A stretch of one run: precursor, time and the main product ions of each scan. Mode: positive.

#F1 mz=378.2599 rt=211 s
BEGIN PEAKS
319.234   6
318.227   27
200.134   11
199.133   100
109.101   6
END PEAKS

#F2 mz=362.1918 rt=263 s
BEGIN PEAKS
362.680   42
362.190   100
361.220   52
361.197   33
END PEAKS

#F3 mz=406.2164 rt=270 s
BEGIN PEAKS
406.217   100
383.010   7
367.984   12
366.978   7
348.968   6
330.955   8
287.150   6
END PEAKS

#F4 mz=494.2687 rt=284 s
BEGIN PEAKS
494.270   100
491.763   3
491.265   5
133.089   5
END PEAKS

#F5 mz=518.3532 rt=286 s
BEGIN PEAKS
516.782   89
516.281   100
459.280   4
133.086   7
END PEAKS

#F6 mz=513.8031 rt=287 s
BEGIN PEAKS
221.137   54
166.090   100
133.086   73
END PEAKS

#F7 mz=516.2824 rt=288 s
BEGIN PEAKS
516.283   100
514.773   5
513.786   5
233.071   6
177.112   5
144.078   9
133.086   7
END PEAKS

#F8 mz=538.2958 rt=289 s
BEGIN PEAKS
538.296   100
535.786   3
535.287   5
177.113   4
166.091   3
144.078   4
133.086   3
END PEAKS

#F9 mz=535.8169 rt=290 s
BEGIN PEAKS
240.113   100
177.111   87
174.069   96
166.087   74
144.074   81
END PEAKS

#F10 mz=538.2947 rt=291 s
BEGIN PEAKS
538.296   100
535.795   9
535.284   8
133.088   7
END PEAKS

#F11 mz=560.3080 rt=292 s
BEGIN PEAKS
560.307   100
557.796   6
557.298   6
188.102   2
177.114   2
166.092   3
144.078   3
133.086   8
END PEAKS

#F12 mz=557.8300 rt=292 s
BEGIN PEAKS
332.173   44
221.138   38
177.110   40
166.091   100
144.077   54
133.087   90
END PEAKS

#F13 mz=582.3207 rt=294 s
BEGIN PEAKS
582.323   100
579.817   3
579.311   2
221.134   2
188.104   2
177.114   1
166.085   1
144.076   3
133.087   2
END PEAKS

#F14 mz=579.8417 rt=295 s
BEGIN PEAKS
557.795   47
210.118   63
199.129   61
188.102   40
166.091   46
144.077   100
133.087   97
END PEAKS

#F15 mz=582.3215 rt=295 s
BEGIN PEAKS
582.322   100
579.807   2
579.311   4
188.104   2
177.111   3
166.088   3
144.077   3
133.088   4
END PEAKS

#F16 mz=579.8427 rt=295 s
BEGIN PEAKS
177.116   79
144.077   100
END PEAKS

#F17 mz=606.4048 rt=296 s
BEGIN PEAKS
604.838   61
604.333   100
177.114   5
133.089   5
END PEAKS

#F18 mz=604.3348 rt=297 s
BEGIN PEAKS
604.334   100
602.833   1
602.334   1
601.819   2
601.327   2
287.133   1
240.110   1
210.117   2
177.114   3
166.091   3
144.077   2
133.086   3
END PEAKS

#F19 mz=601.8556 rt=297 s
BEGIN PEAKS
265.164   45
188.103   64
177.111   100
166.088   64
144.077   86
133.086   93
END PEAKS

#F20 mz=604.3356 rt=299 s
BEGIN PEAKS
604.332   100
601.819   6
601.326   6
177.113   8
144.076   5
133.087   15
131.069   4
124.080   5
102.069   4
END PEAKS

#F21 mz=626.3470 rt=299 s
BEGIN PEAKS
626.349   100
624.344   2
623.856   2
623.349   2
188.102   2
178.116   1
177.113   3
166.088   2
144.076   4
134.091   1
133.087   4
END PEAKS

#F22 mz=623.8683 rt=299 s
BEGIN PEAKS
523.274   16
221.136   15
210.116   16
188.103   25
177.112   47
166.088   56
144.079   58
134.096   16
133.087   100
END PEAKS

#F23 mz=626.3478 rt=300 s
BEGIN PEAKS
626.349   100
624.336   3
623.847   3
243.121   2
221.143   2
188.099   3
177.114   3
166.088   3
144.079   5
133.085   3
END PEAKS

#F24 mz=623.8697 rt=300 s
BEGIN PEAKS
287.153   25
243.121   22
232.128   40
221.139   23
177.112   37
166.090   55
144.075   100
133.087   65
END PEAKS

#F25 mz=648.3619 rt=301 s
BEGIN PEAKS
648.361   100
646.360   2
645.848   4
645.355   1
221.138   2
210.115   1
188.104   3
178.116   2
177.113   4
166.089   3
144.078   3
133.088   6
END PEAKS

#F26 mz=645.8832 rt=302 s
BEGIN PEAKS
221.136   41
210.116   31
188.103   60
177.111   100
166.089   58
155.097   22
144.076   73
133.087   68
END PEAKS

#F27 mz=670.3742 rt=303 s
BEGIN PEAKS
670.375   100
668.873   2
668.355   2
667.869   2
667.366   2
479.243   1
463.250   1
221.140   3
210.118   1
188.104   2
177.113   2
166.092   4
144.077   4
133.087   3
END PEAKS

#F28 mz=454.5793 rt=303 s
BEGIN PEAKS
452.907   61
391.159   23
331.178   22
321.123   29
306.148   24
303.112   26
277.094   28
251.085   48
240.117   22
233.068   100
207.055   43
189.045   33
174.074   25
163.027   23
161.048   22
145.020   29
144.077   22
133.086   36
END PEAKS

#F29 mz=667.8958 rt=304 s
BEGIN PEAKS
221.139   26
210.113   19
188.101   41
177.114   56
166.091   52
144.077   87
133.088   100
END PEAKS

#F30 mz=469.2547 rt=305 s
BEGIN PEAKS
469.253   100
467.252   61
452.908   7
347.178   8
278.097   10
277.096   18
262.121   8
251.080   7
240.110   13
234.075   8
233.071   18
221.137   13
218.099   13
196.089   11
189.044   13
177.113   7
174.071   8
166.091   7
144.077   8
133.089   17
END PEAKS

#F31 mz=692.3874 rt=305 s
BEGIN PEAKS
692.388   100
690.377   1
689.888   3
689.385   5
569.306   2
525.297   2
232.129   2
221.140   2
210.117   2
188.103   2
177.112   4
175.096   2
166.091   5
144.077   6
133.086   4
END PEAKS

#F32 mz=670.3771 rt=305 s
BEGIN PEAKS
670.375   100
667.865   3
177.118   9
166.092   5
155.097   7
144.079   7
134.092   3
133.087   8
102.069   8
END PEAKS

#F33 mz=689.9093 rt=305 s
BEGIN PEAKS
221.141   19
210.113   31
177.110   82
166.093   26
144.077   74
133.086   100
END PEAKS

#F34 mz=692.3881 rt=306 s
BEGIN PEAKS
692.387   100
689.374   5
221.139   3
188.104   4
177.111   4
166.089   5
144.077   7
133.086   12
102.066   5
END PEAKS

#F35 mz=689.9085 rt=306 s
BEGIN PEAKS
221.133   43
188.104   57
177.114   100
166.088   88
155.101   54
144.079   29
133.086   67
102.068   34
END PEAKS

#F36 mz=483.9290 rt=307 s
BEGIN PEAKS
483.930   100
482.257   34
481.923   32
467.245   6
365.150   4
277.096   13
265.161   6
251.079   11
240.116   6
233.070   14
218.101   5
207.057   7
189.045   8
188.103   5
178.116   5
177.111   9
166.090   7
145.018   5
144.076   10
133.087   5
END PEAKS

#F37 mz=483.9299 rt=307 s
BEGIN PEAKS
483.929   100
482.258   59
481.923   60
481.262   13
467.246   13
365.152   12
284.137   10
277.094   20
251.080   11
233.070   15
221.136   18
207.050   15
196.084   12
189.038   17
177.114   18
166.094   17
144.075   23
133.087   29
124.081   10
END PEAKS

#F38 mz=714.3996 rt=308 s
BEGIN PEAKS
714.401   100
711.368   4
177.109   8
166.089   10
146.091   8
144.076   8
133.087   9
102.069   5
END PEAKS

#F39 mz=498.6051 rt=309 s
BEGIN PEAKS
498.605   100
496.932   22
496.597   35
481.927   6
365.158   4
321.128   4
303.115   4
284.134   4
277.096   7
251.078   5
233.071   11
221.139   6
218.099   8
196.087   4
189.043   4
188.102   7
177.112   17
166.090   10
144.078   14
133.087   21
END PEAKS

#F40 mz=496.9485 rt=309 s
BEGIN PEAKS
481.917   21
481.262   23
393.213   20
391.188   22
277.098   52
251.082   26
233.069   52
196.084   22
189.044   34
177.112   85
166.088   23
144.078   77
133.086   100
122.065   21
END PEAKS

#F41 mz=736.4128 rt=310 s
BEGIN PEAKS
736.412   100
221.135   5
188.102   9
177.113   8
146.094   6
144.079   9
133.086   12
END PEAKS

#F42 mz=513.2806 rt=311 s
BEGIN PEAKS
513.281   100
511.610   31
511.274   27
463.249   4
277.095   3
262.123   6
233.068   9
218.102   5
196.084   4
189.042   5
188.102   6
177.114   15
166.091   10
145.015   4
144.076   9
134.094   3
133.086   14
END PEAKS

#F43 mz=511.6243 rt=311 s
BEGIN PEAKS
479.247   24
277.098   30
262.123   33
254.145   16
233.069   51
221.138   19
218.102   23
199.095   19
188.103   29
177.114   100
174.071   20
166.090   66
144.076   85
133.087   57
END PEAKS

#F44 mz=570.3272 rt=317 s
BEGIN PEAKS
463.248   16
437.239   25
419.227   15
331.170   19
287.153   26
262.120   15
254.139   15
233.071   14
232.127   22
221.136   22
210.116   36
188.100   27
177.112   100
166.090   77
155.102   16
144.079   72
133.087   86
124.081   25
END PEAKS

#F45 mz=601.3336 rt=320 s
BEGIN PEAKS
601.332   100
599.663   10
599.327   21
551.313   6
309.168   5
277.094   6
221.138   6
188.106   8
177.112   13
166.093   12
155.098   5
144.076   21
133.086   11
END PEAKS

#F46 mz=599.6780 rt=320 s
BEGIN PEAKS
375.196   22
233.069   17
232.127   15
221.139   42
188.104   44
177.111   100
166.091   54
144.078   62
133.087   88
124.081   22
102.071   22
END PEAKS

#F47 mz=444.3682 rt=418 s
BEGIN PEAKS
444.368   38
326.279   3
325.275   10
323.257   5
309.271   5
308.265   19
307.263   100
264.242   4
263.237   15
245.227   21
181.159   3
177.164   5
175.148   4
163.150   7
149.137   5
137.132   5
135.118   3
133.102   4
123.116   3
121.099   4
119.085   5
111.080   3
109.103   4
107.088   4
105.070   3
99.046   15
95.087   3
END PEAKS

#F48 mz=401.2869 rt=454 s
BEGIN PEAKS
401.288   100
317.144   5
END PEAKS

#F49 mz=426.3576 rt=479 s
BEGIN PEAKS
426.358   22
309.271   4
308.265   23
307.263   100
140.108   3
123.121   4
109.100   7
95.087   3
END PEAKS

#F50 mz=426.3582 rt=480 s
BEGIN PEAKS
426.359   20
309.267   3
308.266   21
307.263   100
135.116   3
109.101   4
95.087   5
END PEAKS

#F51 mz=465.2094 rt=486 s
BEGIN PEAKS
437.184   8
420.183   9
419.178   21
401.167   4
387.295   5
386.294   27
385.292   100
383.154   6
365.140   8
246.092   4
END PEAKS

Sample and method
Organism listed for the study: Homo sapiens
Mass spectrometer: maXis
Preparation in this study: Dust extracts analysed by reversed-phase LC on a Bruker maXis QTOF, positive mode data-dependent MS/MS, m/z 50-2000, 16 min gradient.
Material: child mattress dust
Health: no asthma
Study: Mattress Dust
